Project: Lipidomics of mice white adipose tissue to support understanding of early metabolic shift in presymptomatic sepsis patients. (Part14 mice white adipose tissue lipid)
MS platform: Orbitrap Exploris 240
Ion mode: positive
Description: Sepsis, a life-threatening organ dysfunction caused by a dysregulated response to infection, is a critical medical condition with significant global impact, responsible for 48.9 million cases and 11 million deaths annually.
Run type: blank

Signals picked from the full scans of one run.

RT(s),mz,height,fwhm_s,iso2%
812,816.895,1.4e5,3,-
812,746.559,1.3e5,5,-
812,993.745,1.2e5,5,-
812,350.892,1.2e5,31,-
812,731.538,1.0e5,9,-
812,475.414,9.3e4,12,-
812,600.519,7.4e4,37,-
812,855.970,5.7e4,5,-
813,1194.889,1.9e5,3,-
813,1194.683,1.7e5,3,-
813,753.565,1.7e5,3,-
813,988.733,1.6e5,3,-
813,1183.079,1.5e5,3,-
813,841.915,1.4e5,5,-
813,1183.277,1.3e5,4,-
813,897.665,1.0e5,8,-
813,988.902,9.7e4,3,-
813,1206.492,9.5e4,3,-
813,970.737,9.0e4,7,-
813,508.457,8.9e4,11,-
813,300.202,8.1e4,10,-
813,226.891,7.8e4,3,-
813,1183.477,7.7e4,4,-
813,588.553,7.4e4,17,-
813,576.535,2.0e5,14,-
813,998.576,1.9e5,3,-
813,1218.103,1.8e5,4,-
813,1206.293,1.4e5,5,-
813,1241.319,1.4e5,3,-
813,998.408,1.4e5,5,-
813,1008.415,1.1e5,3,-
813,714.587,1.1e5,9,-
813,419.316,8.9e4,24,-
813,615.455,7.2e4,5,-
813,1073.307,6.5e4,6,-
813,552.483,6.3e4,4,-
814,1027.428,1.5e5,3,-
814,1217.903,1.4e5,4,-
814,1217.696,1.1e5,3,-
814,875.649,9.7e4,13,-
